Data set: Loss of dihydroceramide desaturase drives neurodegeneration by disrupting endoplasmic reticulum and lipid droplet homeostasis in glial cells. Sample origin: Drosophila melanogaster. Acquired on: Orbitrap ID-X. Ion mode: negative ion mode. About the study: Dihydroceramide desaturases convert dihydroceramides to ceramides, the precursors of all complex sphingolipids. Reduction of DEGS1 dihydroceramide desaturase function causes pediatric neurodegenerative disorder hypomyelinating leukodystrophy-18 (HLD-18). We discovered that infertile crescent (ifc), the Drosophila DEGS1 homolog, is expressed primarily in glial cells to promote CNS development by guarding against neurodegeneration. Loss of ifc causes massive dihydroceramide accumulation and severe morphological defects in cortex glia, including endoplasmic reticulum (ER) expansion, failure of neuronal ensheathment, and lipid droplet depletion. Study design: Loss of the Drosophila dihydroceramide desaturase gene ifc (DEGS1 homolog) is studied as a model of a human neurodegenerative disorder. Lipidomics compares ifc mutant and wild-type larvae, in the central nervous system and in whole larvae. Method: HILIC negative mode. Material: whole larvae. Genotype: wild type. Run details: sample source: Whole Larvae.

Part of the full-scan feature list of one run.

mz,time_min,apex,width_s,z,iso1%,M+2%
377.084,6.24,2.1e4,2,-,-,-
496.179,6.24,2.1e4,5,-,-,-
855.283,6.24,1.7e4,5,-,-,-
656.231,6.24,1.6e4,5,-,-,-
145.067,6.25,2.2e4,7,-,-,-
662.105,6.25,3.2e4,5,-,-,-
129.022,6.25,1.9e4,5,-,-,-
377.086,6.25,1.3e4,9,-,-,-
180.067,6.26,8.8e4,5,-,-,-
672.215,6.26,5.7e4,4,1,33,-
683.228,6.26,4.1e4,6,-,-,-
314.113,6.26,2.1e4,5,-,-,-
707.238,6.26,1.5e4,2,-,-,-
330.096,6.26,1.3e4,6,-,-,-
167.021,6.27,4.1e4,5,-,-,-
401.130,6.27,3.5e4,8,-,-,-
584.192,6.27,1.4e4,6,-,-,-
129.016,6.27,1.3e4,3,-,-,-
496.180,6.27,1.2e4,7,-,-,-
85.030,6.28,8.2e4,2,-,-,-
152.012,6.28,2.0e4,9,-,-,-
853.315,6.28,1.8e4,3,-,-,-
114.056,6.28,1.9e5,18,-,-,-
300.049,6.28,5.6e4,11,-,-,-
112.052,6.28,5.5e4,3,-,-,-
122.985,6.28,5.4e4,7,-,-,-
866.296,6.29,2.1e4,3,1,26,-
168.991,6.29,2.1e4,9,-,-,-
694.262,6.29,1.3e4,4,-,-,-
96.009,6.29,1.3e4,25,-,-,-
103.040,6.30,1.3e5,6,-,-,-
168.043,6.30,1.3e5,9,-,-,-
91.022,6.30,1.0e5,11,-,-,-
242.080,6.30,5.9e4,8,-,-,-
225.065,6.30,4.6e4,7,-,-,-
384.115,6.30,3.1e4,8,-,-,-
548.193,6.30,1.8e4,4,-,-,-
567.182,6.30,1.6e4,5,1,27,-
200.069,6.30,1.2e4,9,-,-,-
280.036,6.31,1.4e5,6,1,6,-
202.079,6.31,8.9e4,11,-,-,-
99.020,6.31,6.2e4,7,-,-,-
95.962,6.31,5.7e4,7,-,-,-
102.056,6.31,5.6e4,11,-,-,-
524.177,6.31,4.2e4,5,1,29,-
707.244,6.31,3.7e4,6,1,34,-
227.115,6.31,3.2e4,9,-,-,-
90.010,6.31,2.5e4,22,-,-,-
584.198,6.31,1.9e4,8,1,34,-
684.231,6.31,1.4e4,4,-,-,-
341.121,6.31,1.4e4,8,-,-,-
228.064,6.31,1.2e4,5,-,-,-
130.087,6.31,9.6e4,18,-,-,-
487.180,6.32,5.9e4,4,-,-,-
548.193,6.32,1.2e4,3,-,-,-
384.115,6.35,1.3e4,4,-,-,-
89.025,6.35,1.3e5,3,-,-,-
178.051,6.35,1.1e5,26,-,-,-
83.025,6.35,4.4e4,4,-,-,-
287.102,6.35,3.3e4,6,-,-,-
446.152,6.35,2.4e4,6,1,16,-
141.021,6.35,2.4e4,6,-,-,-
133.014,6.35,2.1e4,8,-,-,-
157.052,6.35,1.9e4,13,-,-,-
96.977,6.35,1.7e4,10,-,-,-
135.945,6.35,1.4e4,16,-,-,-
321.130,6.35,1.4e4,5,1,20,-
260.126,6.36,1.5e4,7,-,-,-
401.131,6.36,1.2e4,3,-,-,-
91.030,6.37,3.0e4,12,-,-,-
136.943,6.37,1.8e4,24,-,-,-
203.067,6.37,1.6e4,5,-,-,-
229.012,6.38,1.6e5,7,1,5,-
99.020,6.38,5.9e4,7,-,-,-
112.052,6.38,5.6e4,24,-,-,-
91.022,6.39,9.6e4,2,-,-,-
167.021,6.39,2.6e4,2,-,-,-
260.059,6.39,2.3e4,5,-,-,-
163.025,6.40,2.4e4,6,-,-,-
540.056,6.41,1.9e4,6,-,-,-
179.056,6.41,1.7e4,14,-,-,-
83.025,6.43,3.2e4,9,-,-,-
202.012,6.44,3.7e4,6,-,-,-
268.984,6.44,3.3e4,7,-,-,-
243.039,6.44,3.0e4,6,-,-,-
326.989,6.44,1.4e4,7,-,-,-
537.063,6.44,4.7e4,2,-,-,-
98.974,6.46,3.7e4,3,-,-,-
605.957,6.46,1.7e4,1,-,-,-
274.105,6.47,2.9e4,8,1,13,-
89.025,6.48,1.1e5,3,-,-,-
130.087,6.48,7.3e4,6,-,-,-
537.064,6.48,7.1e4,10,-,-,-
440.090,6.48,2.2e4,7,1,30,-
475.989,6.48,2.1e4,6,-,-,-
254.914,6.48,1.4e4,9,-,-,-
118.952,6.48,1.4e4,18,-,-,-
378.012,6.48,1.3e4,6,-,-,-
245.007,6.48,1.3e4,8,-,-,-
259.023,6.48,2.9e4,9,-,-,-
703.934,6.49,2.3e4,2,-,-,-
214.042,6.49,2.1e4,5,-,-,-
475.991,6.49,1.5e4,10,-,-,-
194.941,6.50,1.6e4,8,-,-,-
294.083,6.50,1.2e4,9,-,-,-
129.019,6.51,9.8e4,5,-,-,-
556.165,6.51,1.7e4,8,1,21,-
198.918,6.51,1.5e4,12,-,-,-
146.046,6.52,2.6e4,1,-,-,-
723.036,6.52,1.8e4,6,1,18,-
605.958,6.52,8.0e4,6,1,6,4
410.003,6.52,3.7e4,7,-,-,-
152.996,6.52,2.5e4,8,-,-,-
216.928,6.52,2.3e4,10,-,-,-
259.042,6.52,1.8e4,7,1,29,-
412.882,6.52,1.5e4,8,-,-,-
356.014,6.52,1.5e4,6,-,-,-
556.166,6.52,1.3e4,6,1,28,-
507.980,6.53,1.6e5,7,1,6,3
115.004,6.53,1.3e5,2,-,-,-
390.900,6.53,6.2e4,7,-,-,-
703.935,6.53,3.8e4,6,1,10,-
174.947,6.53,3.1e4,11,-,-,-
211.001,6.53,2.0e4,15,-,-,-
80.963,6.53,1.7e4,9,-,-,-
140.012,6.53,1.4e4,8,-,-,-
723.038,6.54,2.1e4,4,-,-,-
625.060,6.54,2.0e4,6,-,-,-
488.878,6.54,1.5e4,7,-,-,-
289.037,6.55,3.0e4,5,1,18,-
821.015,6.55,2.0e4,5,1,15,-
254.698,6.55,1.5e4,5,3,25,-
214.055,6.55,2.2e4,2,-,-,-
314.905,6.55,1.7e4,10,-,-,-
382.550,6.58,5.1e4,6,2,24,-
605.958,6.58,4.9e4,2,-,-,-
766.111,6.58,3.3e4,9,1,34,-
146.046,6.58,2.5e4,2,-,-,-
398.026,6.58,2.5e4,8,-,-,-
412.883,6.58,1.8e4,3,-,-,-
233.078,6.58,1.3e4,9,-,-,-
88.041,6.59,1.7e5,3,-,-,-
71.014,6.59,3.9e4,3,-,-,-
133.009,6.59,2.3e4,5,-,-,-
156.946,6.59,1.3e4,19,-,-,-
91.022,6.59,7.0e4,4,-,-,-
230.991,6.61,5.1e4,11,-,-,-
507.982,6.61,4.1e4,2,-,-,-
445.015,6.62,2.3e4,2,-,-,-
72.993,6.62,1.5e4,3,-,-,-
116.007,6.63,4.6e4,4,-,-,-
382.551,6.64,3.9e4,6,-,-,-
300.049,6.65,6.8e4,9,-,-,-
542.995,6.65,1.2e4,4,-,-,-
252.973,6.65,1.2e4,4,-,-,-
128.035,6.66,1.4e5,4,-,-,-
114.056,6.66,1.2e5,9,-,-,-
445.017,6.66,7.0e4,5,1,12,-
72.993,6.66,2.1e4,4,-,-,-
704.053,6.66,1.9e4,4,-,-,-
89.025,6.66,1.5e5,3,-,-,-
101.024,6.66,5.6e4,9,-,-,-
302.534,6.68,1.9e5,9,-,-,-
91.022,6.68,7.8e4,4,-,-,-
348.043,6.68,3.2e4,8,-,-,-
487.101,6.68,1.7e4,6,1,17,-
275.029,6.68,1.4e4,5,-,-,-
101.024,6.69,6.9e4,3,-,-,-
475.130,6.69,3.2e4,2,-,-,-
73.029,6.69,1.7e4,7,-,-,-
481.063,6.69,1.5e4,5,-,-,-
445.018,6.70,4.6e4,2,-,-,-
154.996,6.70,1.6e4,6,-,-,-
90.010,6.71,3.1e4,11,-,-,-
96.977,6.71,1.2e4,3,-,-,-
72.993,6.72,2.7e4,4,-,-,-
89.024,6.72,1.9e5,9,-,-,-
161.045,6.72,1.7e5,6,1,13,-
91.022,6.72,1.1e5,2,-,-,-
537.065,6.72,4.9e4,4,-,-,-
308.992,6.72,2.9e4,6,-,-,-
71.014,6.73,1.7e5,4,-,-,-
303.035,6.73,4.0e4,9,-,-,-
689.158,6.74,5.3e4,5,-,-,-
815.709,6.74,4.5e4,5,2,51,-
167.021,6.74,4.1e4,9,-,-,-
173.016,6.74,3.7e4,8,-,-,-
141.021,6.74,3.2e4,32,-,-,-
644.653,6.74,2.8e4,3,-,-,-
221.067,6.74,2.8e4,6,-,-,-
148.040,6.74,2.3e4,10,-,-,-
601.140,6.74,2.1e4,4,-,-,-
879.181,6.74,1.9e4,1,-,-,-
116.035,6.74,1.8e4,8,-,-,-
259.023,6.75,5.8e4,7,-,-,-
556.165,6.75,5.2e4,7,-,-,-
116.072,6.75,4.4e4,18,-,-,-
457.120,6.75,3.1e4,6,-,-,-
87.009,6.75,3.0e4,9,-,-,-
96.971,6.75,2.8e4,3,-,-,-
